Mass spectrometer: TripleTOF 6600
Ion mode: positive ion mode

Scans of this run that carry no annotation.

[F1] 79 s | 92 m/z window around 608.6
305.007 123
311.022 121
559.895 107
571.062 999
572.064 185
577.073 144
579.054 103
586.028 260
587.032 419
593.042 313
609.012 241
615.023 111
624.981 96
630.993 99

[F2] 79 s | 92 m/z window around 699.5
571.059 240
608.008 252
609.007 375
623.973 999
624.977 397
639.946 225
645.949 490
646.957 320
658.982 231
661.923 282
662.927 518
668.948 299
674.949 257
684.911 380

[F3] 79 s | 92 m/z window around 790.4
289.042 246
571.057 999
630.992 272
632.973 111
639.946 92
640.950 124
646.957 245
652.965 194
662.935 147
664.929 128
668.928 99
674.943 119
678.908 110
690.924 123

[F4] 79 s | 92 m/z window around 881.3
593.038 908
595.020 371
609.008 999
615.021 921
617.001 356
623.977 388
624.979 682
630.988 819
636.999 669
645.958 325
646.964 581
652.970 608
658.986 509
913.006 310

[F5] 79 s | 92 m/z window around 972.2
289.040 370
629.988 590
667.939 708
668.937 927
669.936 431
673.957 350
674.959 999
680.971 398
683.908 328
684.914 558
690.932 500
962.985 328
978.952 326
988.924 298

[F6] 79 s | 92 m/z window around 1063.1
289.045 415
601.031 597
625.994 222
629.985 999
630.994 297
637.001 328
668.934 227
674.947 333
956.972 256
962.978 216
963.973 262
985.962 240
1000.929 247
1016.896 269

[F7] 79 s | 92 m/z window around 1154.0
601.051 409
629.991 707
630.991 634
645.001 401
652.975 949
658.981 999
667.934 591
668.937 562
674.947 410
919.026 722
921.008 723
925.021 489
927.021 541
935.000 804

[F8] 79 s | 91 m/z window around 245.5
224.642 56
249.051 321
267.062 999
268.064 83
289.043 134
293.242 99

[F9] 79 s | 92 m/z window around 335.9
160.131 340
281.048 478
282.049 129
293.242 999
294.244 153
297.080 361
298.080 95
299.066 112
305.008 417
308.086 91
320.979 121
326.110 205
356.955 123
375.232 111

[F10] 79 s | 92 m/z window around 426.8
122.079 468
249.049 134
267.060 760
268.062 68
305.007 140
388.135 229
404.205 86
410.102 89
412.095 84
426.081 336
442.053 195
448.274 999
449.275 218
470.254 92

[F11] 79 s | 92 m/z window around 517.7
249.050 55
267.061 372
289.042 999
290.046 75
305.007 128
441.797 137
442.798 55
445.795 81
464.027 49
475.952 46
555.090 652
556.088 120
557.074 355
558.080 68

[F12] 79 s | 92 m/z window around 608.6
305.007 140
311.024 120
500.843 154
559.893 173
571.062 999
572.065 194
577.070 166
586.023 258
587.032 425
593.043 360
609.014 245
615.024 145
624.985 121
630.991 148

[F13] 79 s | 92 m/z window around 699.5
571.062 345
607.995 289
609.010 956
617.003 308
623.971 999
624.980 821
641.958 324
645.958 409
646.963 318
658.985 330
661.933 342
662.930 512
668.943 422
674.956 371

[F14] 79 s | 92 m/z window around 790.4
289.041 393
492.241 280
571.055 999
630.982 344
632.975 195
654.964 182
662.928 227
668.939 249
674.952 182
678.898 209
679.900 217
684.930 196
690.925 246
752.270 267

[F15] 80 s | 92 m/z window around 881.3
593.042 999
595.024 339
601.040 383
609.003 589
615.024 915
617.002 342
624.975 592
629.980 439
630.990 895
636.998 701
646.968 395
652.967 858
658.986 440
913.012 365

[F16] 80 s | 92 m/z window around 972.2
289.040 239
629.983 275
667.935 272
668.943 813
669.944 255
673.949 285
674.952 999
675.959 234
680.966 242
684.908 374
690.927 457
956.963 232
972.952 261
980.954 236

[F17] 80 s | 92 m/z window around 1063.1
289.042 433
470.255 583
601.040 472
629.991 999
636.997 402
651.972 517
652.961 452
658.974 550
668.933 357
674.956 733
680.962 558
690.914 419
994.918 445
1010.877 410

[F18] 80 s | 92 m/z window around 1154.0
470.257 886
601.041 814
629.985 913
644.999 484
658.978 999
667.923 529
668.939 687
674.937 469
680.957 472
690.925 873
696.952 503
706.885 506
934.020 451
934.985 509

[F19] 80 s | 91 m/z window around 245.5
223.061 41
224.642 190
234.143 68
249.051 348
267.061 999
268.064 89
289.043 151
293.242 236

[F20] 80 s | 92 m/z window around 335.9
160.131 310
281.049 253
282.048 65
293.242 999
294.245 155
297.080 176
299.068 61
305.007 186
308.086 49
315.222 66
320.980 56
326.108 75
347.225 86
356.955 60

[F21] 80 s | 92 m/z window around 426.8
122.079 167
234.141 57
249.049 58
267.060 242
305.007 56
388.134 79
404.207 42
426.081 136
442.052 79
448.274 999
449.276 221
470.255 81

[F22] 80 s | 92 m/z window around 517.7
267.060 511
289.042 999
290.047 105
305.007 151
441.047 71
441.800 227
442.799 89
445.788 96
448.058 82
458.165 69
479.998 78
555.091 679
556.091 182
557.076 328

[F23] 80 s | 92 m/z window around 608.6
305.005 154
311.023 152
500.845 203
559.897 224
571.062 999
572.065 188
577.071 153
586.028 258
587.033 416
593.042 413
609.014 265
615.025 162
624.983 137
630.988 127

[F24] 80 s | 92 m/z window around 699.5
346.150 503
623.974 999
624.980 545
641.950 263
645.958 455
646.957 354
661.925 316
662.931 572
667.942 363
668.938 573
674.960 296
684.907 334
691.297 866
692.292 243

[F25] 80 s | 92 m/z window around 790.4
458.164 380
492.241 516
571.060 791
629.985 363
630.979 466
640.954 361
652.962 325
662.935 460
668.936 356
684.905 456
752.278 999
774.256 744
790.220 434
796.226 479

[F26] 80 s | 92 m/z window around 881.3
593.042 763
595.023 310
609.010 975
615.020 974
616.025 289
621.031 281
624.982 431
629.988 373
630.987 999
637.003 638
638.989 322
646.952 381
652.970 844
658.980 482

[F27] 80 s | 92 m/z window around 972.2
289.042 424
470.251 711
629.989 696
668.941 999
673.958 510
674.946 645
674.966 665
675.953 377
680.966 534
684.907 579
690.924 994
934.987 436
968.993 390
980.957 402

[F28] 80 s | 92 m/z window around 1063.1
470.255 999
601.025 336
623.017 385
629.993 591
636.999 707
652.970 406
658.976 662
674.949 415
680.970 624
690.925 297
774.252 421
812.211 298
963.982 342
994.936 313

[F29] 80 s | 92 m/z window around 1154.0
470.255 999
629.983 344
659.995 368
667.945 401
668.940 506
669.953 411
674.958 904
680.962 473
684.928 310
690.928 530
928.992 399
935.007 352
1000.925 463
1018.909 328

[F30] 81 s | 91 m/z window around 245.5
160.131 46
187.142 76
223.061 44
224.642 345
225.144 66
234.143 135
249.051 324
267.061 999
268.063 93
289.042 144
293.242 348

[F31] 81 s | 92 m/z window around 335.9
160.131 320
281.048 182
282.049 46
293.241 999
294.244 157
297.079 123
299.066 46
305.007 129
315.222 74
326.108 44
347.225 101
356.955 48

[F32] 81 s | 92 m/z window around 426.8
122.078 46
234.142 55
267.060 75
426.080 78
448.274 999
449.276 225
470.254 100

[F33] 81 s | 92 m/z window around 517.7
267.057 317
289.041 999
290.046 86
305.007 170
441.795 263
442.796 120
445.793 133
458.170 104
459.809 81
480.002 77
486.222 176
555.092 631
556.087 176
557.075 417

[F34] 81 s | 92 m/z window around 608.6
305.007 113
311.023 111
500.842 214
559.893 306
560.896 135
571.062 999
572.062 198
577.071 165
586.024 263
587.031 374
593.040 403
609.008 299
615.023 169
630.989 136

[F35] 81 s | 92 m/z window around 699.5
346.151 708
347.154 161
470.254 194
609.002 267
610.005 137
623.971 569
624.979 311
645.951 205
662.929 136
668.936 246
674.949 131
691.299 999
692.306 360
736.304 192

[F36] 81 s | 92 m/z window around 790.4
442.199 260
458.169 474
470.249 277
492.233 719
571.064 571
646.950 211
668.938 235
690.925 258
752.276 999
753.275 341
774.247 661
775.254 321
790.226 438
812.211 217

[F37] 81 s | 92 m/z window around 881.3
470.253 566
593.041 879
595.024 377
609.008 999
615.016 833
617.010 424
624.971 549
629.990 358
630.987 983
636.995 562
646.958 336
647.965 330
652.969 869
658.976 481

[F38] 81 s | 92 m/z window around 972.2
470.249 765
601.035 418
629.990 335
663.944 336
667.927 417
668.941 645
674.958 999
675.968 405
680.964 626
684.907 658
690.920 701
696.926 345
958.955 352
978.948 488

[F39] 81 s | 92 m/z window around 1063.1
470.254 999
629.989 714
636.999 621
652.961 726
658.986 692
674.949 470
680.963 437
690.927 387
758.889 390
767.130 364
774.246 573
796.233 370
812.208 337
985.968 454

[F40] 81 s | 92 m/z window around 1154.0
470.259 996
658.982 433
665.000 334
667.925 311
668.930 333
673.947 430
674.950 999
680.963 585
684.907 370
690.927 489
934.996 304
963.995 280
978.963 320
1081.143 297

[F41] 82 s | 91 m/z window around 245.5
160.131 55
187.142 92
223.062 48
224.642 471
225.143 86
234.143 173
249.051 345
267.062 999
268.064 85
289.042 146
293.242 400
347.226 46

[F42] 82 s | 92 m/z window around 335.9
160.131 287
281.048 165
282.049 41
293.242 999
294.245 143
297.079 107
299.069 40
305.007 109
315.221 95
347.225 99

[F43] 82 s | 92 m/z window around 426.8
234.144 65
267.061 71
404.208 54
426.080 63
448.275 999
449.278 225
470.255 101

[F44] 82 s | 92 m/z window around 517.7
267.062 251
289.041 999
305.006 151
441.797 394
442.800 138
443.799 99
445.796 159
458.163 130
459.811 122
486.226 280
492.242 135
555.090 735
556.091 158
557.073 448

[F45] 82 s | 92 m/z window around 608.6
305.008 114
311.025 130
500.843 148
559.898 280
571.064 999
572.063 151
577.075 138
586.027 270
587.036 344
593.042 425
599.058 115
609.010 255
615.021 184
624.980 148

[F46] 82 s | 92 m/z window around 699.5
346.150 488
593.039 134
623.971 292
624.983 183
645.952 184
646.951 170
658.985 205
661.934 143
662.933 184
674.954 241
691.299 999
692.299 391
694.302 141
736.299 178

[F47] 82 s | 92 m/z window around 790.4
289.039 264
470.252 495
492.233 715
571.058 444
662.921 388
668.945 290
744.204 327
752.273 742
774.263 999
775.254 298
780.272 351
790.217 316
796.237 281
812.210 268

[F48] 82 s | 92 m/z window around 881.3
470.260 457
593.040 687
599.055 410
601.041 470
609.012 573
615.022 999
624.989 462
630.989 829
637.002 599
646.961 459
652.972 689
659.002 455
897.042 386
913.024 434

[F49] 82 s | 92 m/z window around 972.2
470.247 394
629.979 375
663.938 435
667.927 420
668.938 999
673.944 504
674.948 784
674.977 398
680.972 752
684.912 712
690.921 519
934.995 437
941.009 418
962.983 472

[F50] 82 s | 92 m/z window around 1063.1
470.256 999
471.256 289
492.229 267
637.004 552
651.958 291
652.972 532
658.983 599
674.971 296
675.958 307
680.976 388
756.901 270
796.225 286
990.990 309
994.932 290

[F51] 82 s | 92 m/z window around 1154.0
470.256 976
658.989 845
664.996 480
674.954 999
680.964 449
684.906 536
690.927 667
706.894 668
919.027 452
928.012 411
1006.984 429
1010.882 651
1016.913 416
1042.900 541

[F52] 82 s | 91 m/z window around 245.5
160.131 58
187.142 86
223.064 63
224.643 358
225.145 75
234.144 157
249.050 415
267.062 999
268.064 87
289.041 175
293.242 382
347.226 42

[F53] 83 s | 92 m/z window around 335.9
160.131 310
281.048 225
282.049 59
293.242 999
294.244 148
297.080 165
298.080 47
299.068 59
305.007 149
308.086 45
315.223 126
326.107 46
347.225 100
356.955 42

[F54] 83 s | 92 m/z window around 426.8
122.079 84
234.143 66
267.060 130
305.008 41
404.207 130
426.078 82
442.052 48
448.273 999
449.276 209
470.253 94

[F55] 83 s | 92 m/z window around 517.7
267.063 179
289.041 999
305.007 152
441.798 447
442.799 142
445.794 240
464.029 104
479.997 108
486.217 226
492.235 108
500.852 90
555.088 631
556.084 151
557.074 403

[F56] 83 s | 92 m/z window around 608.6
311.025 133
500.845 367
501.847 157
559.896 313
560.898 176
571.062 999
572.060 215
577.068 170
579.053 139
586.027 282
587.033 382
593.041 458
609.012 297
615.020 176

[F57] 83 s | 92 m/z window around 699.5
346.150 844
470.256 239
615.009 238
623.977 588
645.955 437
646.956 283
658.976 277
662.932 276
668.935 260
674.950 383
684.908 270
691.297 999
692.301 336
693.302 226

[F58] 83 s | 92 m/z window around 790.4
289.039 340
492.239 443
631.019 322
638.997 338
646.959 479
652.966 378
668.936 503
690.917 409
724.842 323
746.195 441
752.275 999
774.257 915
790.224 610
796.230 386

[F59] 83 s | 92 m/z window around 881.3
593.033 695
609.010 777
615.018 925
617.003 443
630.986 999
636.993 408
637.014 481
646.961 617
652.973 726
658.986 721
668.941 548
674.946 347
897.040 385
921.004 334

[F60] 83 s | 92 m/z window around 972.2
470.260 328
665.002 293
668.941 793
674.959 999
680.976 670
684.910 471
690.922 692
696.945 338
777.009 292
936.010 356
942.973 295
971.942 417
972.926 409
978.959 291
